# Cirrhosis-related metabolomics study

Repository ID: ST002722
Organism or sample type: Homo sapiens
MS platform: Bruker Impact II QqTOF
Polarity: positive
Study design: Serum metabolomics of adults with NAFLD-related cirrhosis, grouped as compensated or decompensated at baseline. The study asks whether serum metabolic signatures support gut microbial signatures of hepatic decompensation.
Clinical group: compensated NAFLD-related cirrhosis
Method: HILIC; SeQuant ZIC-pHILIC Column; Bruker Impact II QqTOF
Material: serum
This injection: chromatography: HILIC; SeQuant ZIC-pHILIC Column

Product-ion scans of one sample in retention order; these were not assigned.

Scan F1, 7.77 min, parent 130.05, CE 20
(84.05,999) (85.05,47) (130.06,82)

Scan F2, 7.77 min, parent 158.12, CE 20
(67.06,40) (71.08,57) (98.10,56) (112.12,65) (158.12,999)

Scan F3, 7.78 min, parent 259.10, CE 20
(84.05,388) (130.05,999) (131.06,56)

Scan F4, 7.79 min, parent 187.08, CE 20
(76.04,63) (84.05,999) (130.05,832)

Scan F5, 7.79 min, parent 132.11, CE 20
(84.05,999) (85.05,105) (130.05,88)

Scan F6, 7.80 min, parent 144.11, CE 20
(84.05,999) (84.08,69) (98.10,113) (130.05,513) (144.11,326)

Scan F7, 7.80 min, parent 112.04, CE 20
(112.04,999)

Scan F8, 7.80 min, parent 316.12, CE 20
(76.04,198) (84.05,783) (130.05,143) (187.08,999) (188.08,129)

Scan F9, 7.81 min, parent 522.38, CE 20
(86.10,33) (104.11,891) (105.12,36) (184.08,999) (185.08,47) (506.37,56) (520.35,137) (522.36,390)

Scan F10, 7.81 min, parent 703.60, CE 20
(184.08,999) (185.08,58) (701.57,83) (703.58,426)

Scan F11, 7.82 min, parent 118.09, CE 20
(118.09,999)

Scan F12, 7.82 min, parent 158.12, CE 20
(102.06,80) (158.12,999)

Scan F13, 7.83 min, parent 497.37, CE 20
(86.10,48) (104.11,842) (105.11,44) (184.08,999) (185.08,57) (478.34,71) (497.35,352)

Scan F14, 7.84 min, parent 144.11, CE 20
(84.05,593) (84.09,181) (98.10,122) (102.06,63) (130.05,279) (144.11,999)

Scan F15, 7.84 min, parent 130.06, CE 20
(84.05,999) (85.05,44) (130.05,97)

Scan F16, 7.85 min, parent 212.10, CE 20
(212.10,999)

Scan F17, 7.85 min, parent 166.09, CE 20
(120.09,999)

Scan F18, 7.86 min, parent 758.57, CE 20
(184.08,858) (758.58,999)

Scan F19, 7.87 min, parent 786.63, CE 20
(184.08,999) (784.60,541) (786.61,869)

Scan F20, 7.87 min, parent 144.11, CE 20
(84.05,134) (84.08,139) (98.10,38) (102.06,34) (130.05,105) (144.11,999)

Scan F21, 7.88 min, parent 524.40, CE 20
(86.10,27) (104.11,602) (105.11,31) (184.08,652) (185.08,45) (506.37,56) (522.36,216) (524.38,999)

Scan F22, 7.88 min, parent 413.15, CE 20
(136.07,581) (162.05,389) (281.10,999)

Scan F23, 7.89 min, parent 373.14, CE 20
(84.05,226) (187.08,999)

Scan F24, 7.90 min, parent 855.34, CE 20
(204.09,267) (402.19,999) (403.19,142) (855.34,221)

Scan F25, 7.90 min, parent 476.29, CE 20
(98.99,731) (155.02,680) (203.18,712) (287.24,999) (361.28,830) (362.29,743) (363.30,588)

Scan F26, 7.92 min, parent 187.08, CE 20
(76.04,120) (84.05,999) (85.05,35) (99.06,36) (130.05,173)

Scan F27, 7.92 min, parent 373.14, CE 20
(76.04,202) (84.05,327) (187.08,999) (188.08,116)

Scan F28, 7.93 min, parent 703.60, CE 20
(184.08,999) (185.08,72) (518.33,84) (701.57,108) (703.58,411)

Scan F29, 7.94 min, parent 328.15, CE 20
(103.04,505) (120.08,999) (166.09,955) (208.11,419)

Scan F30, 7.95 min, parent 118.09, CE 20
(118.09,999)

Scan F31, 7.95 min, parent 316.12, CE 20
(76.04,251) (84.05,605) (130.05,146) (169.07,64) (187.08,999) (188.08,115)

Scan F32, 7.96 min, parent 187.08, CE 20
(76.04,140) (84.05,999) (85.05,38) (130.05,49) (187.08,34)

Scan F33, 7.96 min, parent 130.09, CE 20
(73.07,34) (84.05,999) (84.08,519) (130.05,69) (130.09,99)

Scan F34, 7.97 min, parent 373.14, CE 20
(76.04,187) (84.05,375) (187.08,999) (188.08,90)

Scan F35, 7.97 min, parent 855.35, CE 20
(204.09,273) (402.19,999) (403.20,229) (564.25,95) (855.35,199)

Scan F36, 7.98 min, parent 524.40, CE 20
(86.10,29) (104.11,584) (105.11,34) (184.08,615) (185.08,35) (506.37,45) (522.36,205) (524.38,999)

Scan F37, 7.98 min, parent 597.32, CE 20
(155.02,428) (187.08,406) (313.28,640) (393.25,999)

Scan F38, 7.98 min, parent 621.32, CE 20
(155.02,540) (187.08,660) (263.24,576) (337.28,970) (339.30,573) (417.25,999) (419.26,582)

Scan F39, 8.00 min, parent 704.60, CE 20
(184.08,999) (185.08,60) (518.33,85) (519.33,36) (702.57,55) (704.59,230)

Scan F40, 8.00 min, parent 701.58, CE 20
(184.08,999) (185.08,47) (518.33,89) (701.57,119)

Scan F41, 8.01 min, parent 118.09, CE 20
(118.09,999)

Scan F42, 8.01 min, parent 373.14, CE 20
(76.04,188) (84.05,326) (187.08,999) (188.08,70)

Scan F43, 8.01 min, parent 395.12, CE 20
(155.01,295) (209.06,999) (212.10,375)

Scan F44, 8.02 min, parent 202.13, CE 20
(76.04,216) (84.05,999) (85.05,45) (144.11,71) (187.08,292)

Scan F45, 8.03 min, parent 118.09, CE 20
(118.09,999)

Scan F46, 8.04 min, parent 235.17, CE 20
(118.09,999) (119.09,64)

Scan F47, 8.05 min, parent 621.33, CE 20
(155.02,555) (187.08,999) (263.24,375) (337.28,782) (417.25,618) (419.26,363)

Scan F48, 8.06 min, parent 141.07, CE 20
(70.07,222) (84.08,636) (98.10,999)

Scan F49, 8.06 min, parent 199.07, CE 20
(144.11,999)

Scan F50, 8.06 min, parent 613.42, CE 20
(496.35,999) (497.35,320) (613.43,425)

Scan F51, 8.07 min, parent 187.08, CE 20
(76.04,128) (84.05,999) (85.05,44) (187.08,30)

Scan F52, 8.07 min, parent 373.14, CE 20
(76.04,165) (84.05,322) (187.08,999) (188.08,89)

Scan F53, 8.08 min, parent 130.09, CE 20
(84.05,613) (84.08,999) (130.09,217)

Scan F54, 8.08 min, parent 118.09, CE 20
(118.09,999)

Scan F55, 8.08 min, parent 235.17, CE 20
(118.09,999) (119.09,44)

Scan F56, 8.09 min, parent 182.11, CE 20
(69.04,999)

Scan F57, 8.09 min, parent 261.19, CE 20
(118.09,922) (144.11,999)

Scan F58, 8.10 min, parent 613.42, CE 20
(184.08,141) (496.35,999) (497.35,211) (613.43,320)

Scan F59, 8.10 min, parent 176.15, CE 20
(118.09,999) (119.09,50)

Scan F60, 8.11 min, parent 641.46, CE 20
(524.38,999) (525.38,385) (641.45,638)

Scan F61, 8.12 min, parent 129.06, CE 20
(84.05,737) (84.08,999)

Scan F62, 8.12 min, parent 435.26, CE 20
(337.28,999)

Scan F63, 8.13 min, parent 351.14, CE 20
(76.04,87) (84.05,182) (118.09,999) (119.09,50) (187.08,526) (188.08,42) (235.17,329) (236.17,60)

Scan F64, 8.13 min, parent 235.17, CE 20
(118.09,999) (119.09,50)

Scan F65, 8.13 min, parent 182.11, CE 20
(69.04,999)

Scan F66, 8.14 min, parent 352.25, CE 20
(76.04,93) (84.05,250) (118.09,999) (119.09,47) (187.08,550) (188.08,59) (235.17,387) (236.17,47)

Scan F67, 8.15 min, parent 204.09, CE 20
(76.04,246) (84.05,999) (85.05,59) (187.08,275)

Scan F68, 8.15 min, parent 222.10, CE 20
(126.06,731) (138.06,999) (144.07,512) (186.08,375)

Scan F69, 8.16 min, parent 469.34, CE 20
(104.11,279) (118.09,895) (184.08,330) (235.17,999) (352.25,229)

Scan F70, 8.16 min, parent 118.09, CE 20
(118.09,999)

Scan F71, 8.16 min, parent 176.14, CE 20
(118.09,999) (119.09,77)

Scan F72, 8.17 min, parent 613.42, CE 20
(104.11,134) (496.35,999) (497.35,261) (613.43,434)

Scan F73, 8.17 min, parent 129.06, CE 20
(84.05,999) (84.08,878)

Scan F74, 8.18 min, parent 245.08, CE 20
(76.04,321) (82.03,289) (84.05,999) (118.09,298) (125.04,767) (155.05,480) (167.05,212) (169.07,221) (187.08,466) (191.05,231) (209.06,480)
